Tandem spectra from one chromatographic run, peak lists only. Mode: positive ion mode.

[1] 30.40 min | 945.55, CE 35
peak_mz	relative abundance
799.10	9
798.18	68
797.18	100
796.55	6
780.89	5
635.99	9
634.92	12
618.09	34
617.01	60
606.13	13
605.13	16
601.41	9
600.23	57
599.27	82
582.53	13
581.37	18
442.32	33
441.26	70
424.46	18
423.39	44
405.33	5
365.38	5

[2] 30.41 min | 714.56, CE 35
peak_mz	relative abundance
697.32	3
696.38	100
574.46	3
573.48	12
552.09	3
534.36	16
516.52	2

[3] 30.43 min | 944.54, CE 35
peak_mz	relative abundance
798.21	28
797.17	100
780.84	10
763.13	3
636.00	2
635.08	13
618.19	9
616.98	64
606.34	2
605.07	16
600.28	21
599.27	87
582.50	6
581.34	20
458.48	3
442.32	11
441.31	59
424.48	8
423.35	48
405.40	9
338.94	2
323.03	3

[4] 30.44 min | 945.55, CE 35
peak_mz	relative abundance
799.28	11
798.15	62
797.16	100
782.07	4
781.15	6
636.08	5
634.92	10
619.14	4
617.94	26
616.95	44
606.34	7
605.13	16
601.40	10
600.39	44
599.37	91
582.40	10
581.35	18
442.32	20
441.31	56
424.43	18
423.33	40
405.52	6

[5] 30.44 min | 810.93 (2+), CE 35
peak_mz	relative abundance
1222.58	8
1221.53	14
1166.68	6
1165.60	16
1164.60	30
1066.52	8
1065.51	14
994.50	7
794.17	7
793.19	15
789.05	8
788.12	29
738.26	12
737.10	100
736.40	87
727.71	8
722.64	21
681.78	5
681.00	14
680.14	84
667.08	6
666.14	27

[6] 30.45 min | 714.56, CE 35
peak_mz	relative abundance
697.57	5
696.37	100
574.61	2
573.53	10
552.25	2
534.37	16
516.43	2

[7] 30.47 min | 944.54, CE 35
peak_mz	relative abundance
798.28	22
797.20	100
780.99	6
763.15	4
635.98	2
634.90	7
618.20	7
617.08	37
616.39	7
605.14	15
600.35	19
599.24	83
582.47	4
581.42	12
458.89	3
458.28	2
442.33	8
441.23	49
424.39	11
423.36	39
406.38	2
405.35	5

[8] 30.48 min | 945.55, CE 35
peak_mz	relative abundance
799.21	9
798.15	56
797.16	100
781.09	9
636.02	6
634.96	11
618.16	17
617.13	44
616.50	9
606.17	4
605.14	15
601.29	4
600.28	35
599.27	81
582.41	6
581.37	14
458.71	5
442.27	20
441.28	51
424.43	21
423.38	36
405.48	4

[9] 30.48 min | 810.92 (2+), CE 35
peak_mz	relative abundance
1222.59	12
1221.63	14
1166.64	7
1165.58	14
1164.57	30
1066.57	7
1065.57	17
994.54	7
794.21	7
793.47	5
792.84	5
789.05	7
788.08	23
738.01	9
737.11	79
736.43	100
727.68	11
723.42	7
722.61	23
681.08	20
680.11	95
666.17	29

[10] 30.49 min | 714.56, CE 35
peak_mz	relative abundance
697.39	3
696.34	100
574.42	3
573.45	8
552.10	2
534.42	16
516.58	3

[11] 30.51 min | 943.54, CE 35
peak_mz	relative abundance
797.18	100
781.11	6
778.92	3
767.15	3
763.03	3
635.01	8
616.94	45
605.19	10
599.36	88
598.72	7
581.30	17
550.97	2
458.63	5
441.32	65
423.43	41
422.78	2
405.34	11
383.30	3
365.32	3
351.18	3
323.05	2
309.02	3

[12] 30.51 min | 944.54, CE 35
peak_mz	relative abundance
798.23	29
797.11	100
781.09	7
762.86	3
635.02	16
618.12	10
617.05	35
616.44	4
606.24	3
605.08	11
600.28	23
599.28	80
582.38	6
581.37	14
458.87	5
442.43	10
441.26	49
424.38	11
423.36	38
405.45	5
365.26	2
323.04	2

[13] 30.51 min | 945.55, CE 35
peak_mz	relative abundance
799.16	5
798.14	47
797.14	100
781.10	8
762.97	4
636.16	4
635.03	9
618.10	17
617.04	40
606.15	6
605.06	11
601.37	4
600.27	30
599.25	68
582.44	6
581.44	13
458.79	4
442.30	19
441.30	48
424.37	13
423.37	34
405.42	5

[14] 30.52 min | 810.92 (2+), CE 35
peak_mz	relative abundance
1222.56	5
1221.63	8
1166.60	4
1165.55	10
1164.56	15
1066.56	3
1065.55	7
995.54	2
994.46	5
794.30	3
793.25	7
788.21	17
737.58	18
736.65	100
727.79	7
723.13	9
722.41	10
681.08	17
680.04	53
667.02	4
666.12	16
308.20	3

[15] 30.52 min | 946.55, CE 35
peak_mz	relative abundance
799.15	39
798.15	100
797.23	23
782.05	6
636.10	7
619.10	13
618.06	47
617.04	19
606.08	12
605.09	6
601.44	28
600.29	59
599.39	28
582.41	14
581.42	6
443.36	8
442.31	41
441.32	28
425.38	7
424.33	27
423.30	20
406.53	6

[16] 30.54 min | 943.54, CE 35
peak_mz	relative abundance
797.11	100
781.12	5
767.27	2
763.02	3
635.13	5
634.42	3
617.13	45
605.09	15
599.26	98
581.43	26
569.27	2
458.89	3
458.07	2
441.41	52
440.80	7
423.46	51
405.41	8
383.32	3
365.34	3
351.20	2
323.20	2
309.28	2

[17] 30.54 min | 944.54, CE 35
peak_mz	relative abundance
798.21	28
797.17	100
781.09	7
766.89	3
763.24	4
635.99	2
634.93	8
618.15	11
617.10	36
616.38	8
605.10	12
600.33	19
599.29	87
582.52	4
581.35	17
551.24	2
442.31	9
441.26	52
424.37	7
423.39	42
405.38	6
322.98	2

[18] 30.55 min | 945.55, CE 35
peak_mz	relative abundance
799.17	8
798.18	57
797.17	100
796.57	6
781.17	11
762.82	5
635.12	13
618.02	24
617.01	48
606.13	5
605.11	14
601.31	6
600.33	38
599.31	90
582.43	10
581.38	16
458.75	5
442.38	17
441.27	63
424.35	16
423.37	40
405.39	7

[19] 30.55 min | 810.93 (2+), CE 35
peak_mz	relative abundance
1223.68	3
1222.67	7
1221.68	9
1165.61	12
1164.61	22
1066.60	5
1065.60	7
994.52	4
793.56	6
792.94	5
788.55	12
787.85	11
737.55	18
736.62	100
728.17	4
722.63	18
681.57	5
680.96	11
680.07	69
666.98	3
666.14	17
308.17	3

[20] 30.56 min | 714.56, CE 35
peak_mz	relative abundance
697.49	3
696.35	100
574.52	3
573.47	7
551.97	2
534.49	16
516.41	2

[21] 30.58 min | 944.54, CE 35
peak_mz	relative abundance
798.24	26
797.17	100
781.05	7
763.00	4
634.96	12
618.23	8
617.10	42
616.46	9
606.05	3
605.00	15
600.29	20
599.26	87
582.40	6
581.44	16
458.83	3
442.27	12
441.26	59
424.43	9
423.42	43
406.39	3
405.37	7
365.44	2

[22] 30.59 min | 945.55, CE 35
peak_mz	relative abundance
799.23	8
798.18	43
797.15	100
781.35	7
779.10	3
636.19	3
635.15	9
618.03	17
617.08	39
616.40	5
606.18	4
605.12	13
600.30	33
599.30	67
582.36	5
581.38	13
458.91	5
442.34	18
441.33	49
424.39	14
423.30	31
405.51	4

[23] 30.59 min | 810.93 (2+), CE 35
peak_mz	relative abundance
1222.58	6
1221.61	10
1166.67	5
1165.61	16
1164.58	20
1066.57	5
1065.59	10
994.56	4
793.63	8
792.72	5
789.03	7
788.12	18
737.61	26
736.62	100
728.19	4
727.45	4
722.71	16
681.48	3
680.55	45
679.79	38
666.11	16
308.34	4

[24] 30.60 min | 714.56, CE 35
peak_mz	relative abundance
697.43	3
696.36	100
574.47	5
573.47	9
552.06	2
534.48	15
516.52	3
262.38	1

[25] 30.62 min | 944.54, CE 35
peak_mz	relative abundance
798.26	35
797.11	100
781.16	7
635.98	3
634.94	9
617.97	12
617.01	48
606.04	3
605.03	13
600.28	17
599.28	83
582.47	8
581.37	21
551.22	3
442.41	15
441.30	51
424.35	10
423.31	46
405.50	7
383.54	3
365.28	4
305.26	3

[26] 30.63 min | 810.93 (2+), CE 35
peak_mz	relative abundance
1222.64	5
1221.68	10
1166.63	6
1165.58	12
1164.54	18
1066.50	3
1065.52	10
994.51	6
793.71	5
792.92	5
788.19	20
737.57	21
736.68	100
727.66	4
723.18	12
722.45	9
681.52	4
680.52	35
679.81	43
667.12	4
666.14	18
308.26	4

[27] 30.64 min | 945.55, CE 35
peak_mz	relative abundance
799.29	10
798.21	56
797.17	100
781.89	4
780.82	9
635.45	10
634.68	6
618.10	15
617.09	45
616.36	7
606.23	5
605.23	13
601.39	4
600.29	43
599.28	87
582.36	7
581.36	20
442.33	26
441.33	57
424.36	18
423.38	38
405.48	6

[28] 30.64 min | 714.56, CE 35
peak_mz	relative abundance
697.36	3
696.36	100
574.61	2
573.49	6
552.08	2
534.39	15
516.59	2

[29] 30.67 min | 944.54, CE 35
peak_mz	relative abundance
798.21	32
797.14	100
780.83	8
636.12	3
635.01	12
618.02	14
617.16	42
616.53	11
606.16	3
605.08	18
600.24	21
599.26	87
582.22	4
581.39	15
458.84	5
442.43	12
441.32	55
424.44	11
423.32	38
405.24	8
383.36	5
322.99	5

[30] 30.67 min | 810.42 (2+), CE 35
peak_mz	relative abundance
1222.56	5
1221.59	8
1166.60	5
1165.55	12
1164.59	17
1066.53	6
1065.52	9
994.46	4
793.70	7
792.79	3
788.61	12
787.83	11
738.15	7
737.46	15
736.64	100
727.73	6
723.50	3
722.72	13
681.20	10
680.11	57
667.11	3
666.16	16

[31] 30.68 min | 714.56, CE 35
peak_mz	relative abundance
697.37	4
696.39	100
574.50	4
573.48	8
552.07	2
534.40	16
516.48	3

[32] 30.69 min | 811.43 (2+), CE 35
peak_mz	relative abundance
1222.64	9
1221.61	14
1166.55	7
1165.61	18
1164.57	38
1066.57	8
1065.67	10
994.51	11
793.55	14
788.23	30
738.05	11
737.10	88
736.36	100
727.83	7
723.11	13
722.40	13
681.00	20
680.06	86
667.14	6
666.12	24
439.22	5
308.23	7

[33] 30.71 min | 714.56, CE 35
peak_mz	relative abundance
697.37	3
696.36	100
574.56	4
573.46	11
551.86	2
534.42	17
516.48	3

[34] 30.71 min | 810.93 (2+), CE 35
peak_mz	relative abundance
1222.67	5
1221.65	11
1165.59	10
1164.54	18
1066.65	4
1065.55	9
994.58	5
793.75	8
792.86	5
789.12	5
788.15	17
737.56	16
736.64	100
728.45	3
727.69	4
723.56	4
722.77	12
681.47	4
680.56	32
679.87	33
666.53	12
665.82	10

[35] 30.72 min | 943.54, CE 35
peak_mz	relative abundance
907.08	2
798.27	2
797.27	100
781.20	3
779.24	3
763.10	9
671.36	2
634.97	7
617.03	34
605.05	10
600.37	5
599.25	95
581.52	16
570.47	4
441.40	57
423.41	57
405.37	6
383.53	4
351.13	2
335.45	2
323.02	3
275.34	3

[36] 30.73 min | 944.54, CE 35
peak_mz	relative abundance
798.19	30
797.16	100
781.20	4
767.07	4
763.10	4
634.70	5
618.43	3
617.78	7
616.87	41
606.12	5
605.12	9
600.41	13
599.18	67
582.34	5
581.45	15
551.40	3
442.33	11
441.28	49
424.36	7
423.36	24
406.31	4
405.46	5

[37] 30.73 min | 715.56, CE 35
peak_mz	relative abundance
697.47	39
696.41	100
575.61	4
574.55	3
573.45	6
552.19	4
551.54	1
535.45	4
534.38	16

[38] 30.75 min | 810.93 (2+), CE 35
peak_mz	relative abundance
1222.71	3
1221.70	7
1166.61	3
1165.59	12
1164.63	17
1066.59	5
1065.62	7
995.61	3
994.43	6
794.18	2
793.26	9
789.04	4
788.15	15
737.60	18
736.64	100
727.72	6
723.55	4
722.73	16
681.17	11
680.14	55
666.58	11
665.85	10

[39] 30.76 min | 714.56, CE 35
peak_mz	relative abundance
697.43	3
696.37	100
574.55	4
573.45	9
552.35	1
534.44	19
516.41	4

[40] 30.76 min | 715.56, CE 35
peak_mz	relative abundance
697.40	37
696.37	100
575.51	4
574.46	4
573.50	8
553.27	2
552.14	4
535.54	7
534.43	17
516.55	2

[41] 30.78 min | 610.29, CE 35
peak_mz	relative abundance
592.32	3
579.29	2
578.40	9
577.35	26
450.24	3
449.26	25
448.27	100
436.19	13
434.22	2
399.27	3
398.35	25
397.30	88
396.52	11
395.44	3
380.23	2
368.18	10
366.41	4
365.26	9
364.64	2
236.28	7
224.26	2
195.12	15

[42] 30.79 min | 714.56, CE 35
peak_mz	relative abundance
697.29	4
696.33	100
574.57	4
573.47	9
552.43	1
534.39	19
516.64	3

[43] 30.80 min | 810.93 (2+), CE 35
peak_mz	relative abundance
1222.62	9
1221.61	13
1166.65	7
1165.55	19
1164.62	29
1066.57	9
1065.50	14
995.53	5
994.50	7
794.11	9
793.32	6
788.17	22
737.14	100
736.35	100
727.76	10
723.22	13
722.42	17
681.15	26
680.11	85
667.00	7
666.11	28
308.28	5

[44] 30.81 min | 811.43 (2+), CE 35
peak_mz	relative abundance
1222.62	4
1221.68	10
1166.66	5
1165.59	10
1164.55	19
1066.50	5
1065.50	7
994.50	5
793.60	11
789.09	4
788.13	18
738.09	7
737.45	11
736.63	100
727.78	7
723.61	3
722.64	15
681.08	13
680.08	56
667.35	4
666.20	14
308.23	3

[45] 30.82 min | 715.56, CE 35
peak_mz	relative abundance
697.44	36
696.40	100
575.54	5
574.61	4
573.45	9
552.08	4
535.45	5
534.43	15
516.46	2

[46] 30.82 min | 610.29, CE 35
peak_mz	relative abundance
592.31	4
591.33	2
578.28	9
577.31	25
450.37	2
449.27	25
448.24	99
437.23	3
436.18	15
434.27	3
404.28	3
399.39	2
398.26	24
397.19	100
395.30	5
369.27	3
368.15	10
366.42	5
365.23	13
236.25	8
195.14	14
174.17	3

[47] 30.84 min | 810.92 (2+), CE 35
peak_mz	relative abundance
1222.68	5
1221.61	9
1166.69	4
1165.61	11
1164.64	20
1066.60	5
1065.52	9
994.46	4
794.11	3
793.50	4
792.83	3
788.09	16
737.61	19
736.62	100
727.76	5
723.72	3
722.68	16
681.46	4
680.55	35
679.90	34
667.12	4
666.11	18

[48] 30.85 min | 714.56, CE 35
peak_mz	relative abundance
697.39	2
696.39	100
574.55	4
573.45	8
552.04	2
534.51	18
533.85	1
516.50	2

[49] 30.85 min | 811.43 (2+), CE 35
peak_mz	relative abundance
1222.67	5
1221.63	6
1166.67	4
1165.54	13
1164.61	19
1066.55	5
1065.57	8
994.51	5
793.70	8
789.11	7
788.12	15
737.64	23
736.59	100
729.06	3
727.94	3
723.49	6
722.65	15
681.46	6
680.58	34
679.86	38
666.68	9
665.93	10

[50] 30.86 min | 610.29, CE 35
peak_mz	relative abundance
592.25	3
591.36	3
579.43	3
578.45	7
577.31	26
450.34	3
449.30	22
448.27	100
437.24	3
436.19	14
434.33	3
399.21	4
398.33	29
397.29	99
396.43	7
395.21	5
368.18	13
366.18	4
365.22	16
236.25	9
195.07	17
192.22	2

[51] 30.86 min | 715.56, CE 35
peak_mz	relative abundance
697.42	37
696.38	100
575.64	5
574.57	4
573.47	7
552.04	4
535.35	4
534.40	15
516.47	1

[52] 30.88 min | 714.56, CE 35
peak_mz	relative abundance
697.41	3
696.40	100
574.62	3
573.54	8
552.12	2
534.44	17
516.50	3

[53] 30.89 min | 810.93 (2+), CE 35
peak_mz	relative abundance
1222.63	5
1221.62	8
1166.58	4
1165.55	11
1164.55	16
1065.48	9
994.54	4
794.19	5
793.40	4
789.09	5
788.08	15
737.58	20
736.62	100
728.41	4
727.74	5
723.14	9
722.38	8
680.99	12
680.13	50
679.49	5
667.01	4
666.13	14

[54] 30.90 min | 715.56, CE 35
peak_mz	relative abundance
697.45	36
696.39	100
575.51	7
574.54	3
573.51	8
552.13	4
535.55	4
534.41	14
516.43	2

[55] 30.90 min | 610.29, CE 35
peak_mz	relative abundance
592.42	4
591.52	3
578.39	11
577.33	26
450.36	5
449.34	24
448.28	100
437.25	4
436.24	15
399.36	3
398.30	26
397.34	99
396.65	14
395.23	5
369.26	4
368.12	14
366.36	4
365.23	18
336.15	3
236.25	9
195.20	19
174.03	3

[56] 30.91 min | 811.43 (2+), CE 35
peak_mz	relative abundance
1222.61	10
1221.60	16
1166.55	7
1165.61	19
1164.62	32
1066.58	8
1065.56	12
994.50	7
794.07	7
793.27	16
788.18	27
738.06	12
737.11	100
736.37	92
728.47	6
727.53	10
723.10	20
722.31	12
681.05	15
680.11	97
666.92	7
666.14	33

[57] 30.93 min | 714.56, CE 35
peak_mz	relative abundance
697.53	1
696.34	100
574.54	3
573.50	8
551.96	2
534.39	16
516.56	3

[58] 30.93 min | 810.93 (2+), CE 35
peak_mz	relative abundance
1222.62	7
1221.63	9
1166.65	3
1165.53	12
1164.59	19
1066.55	3
1065.55	9
995.53	3
994.60	6
793.62	8
788.17	19
737.57	17
736.65	100
727.76	7
723.45	5
722.63	14
681.07	11
680.06	56
671.50	3
666.94	4
666.08	15
609.48	3

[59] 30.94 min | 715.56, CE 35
peak_mz	relative abundance
697.42	35
696.38	100
575.47	4
574.50	3
573.38	6
552.09	4
535.46	7
534.41	15
516.65	1

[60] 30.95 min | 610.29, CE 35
peak_mz	relative abundance
578.31	8
577.29	23
450.36	4
449.25	22
448.25	100
437.30	3
436.16	15
434.18	4
399.29	4
398.38	25
397.31	100
396.57	10
395.34	3
369.31	3
368.25	12
366.31	5
365.27	11
348.28	3
236.28	9
224.21	3
195.21	17
174.33	3

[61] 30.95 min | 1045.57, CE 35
peak_mz	relative abundance
899.03	66
883.46	4
880.69	6
763.06	7
722.83	3
718.89	25
707.19	7
669.13	20
599.33	26
581.46	87
580.15	5
543.10	3
528.88	7
511.55	4
462.85	5
441.43	8
423.47	100
405.44	16
355.47	3
335.06	3
313.25	10
309.24	3

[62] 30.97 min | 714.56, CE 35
peak_mz	relative abundance
697.47	3
696.37	100
574.58	4
573.50	9
551.95	2
534.35	15
516.60	2

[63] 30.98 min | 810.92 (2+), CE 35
peak_mz	relative abundance
1222.66	5
1221.62	11
1166.55	5
1165.65	15
1164.61	21
1066.53	5
1065.49	10
994.51	7
794.02	5
793.35	9
788.59	13
787.87	10
737.47	24
736.62	100
735.71	4
727.77	5
723.67	4
722.52	20
681.11	13
680.13	64
666.11	20
308.26	5

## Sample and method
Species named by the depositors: Glycine max
Instrument: LTQ-FT (Thermo Fisher Scientific)
This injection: organism: Glycine max; tissue: green seed; cultivar: Tanbakuro
Project: Comparison of seed metabolites among soybean varieties
Accession: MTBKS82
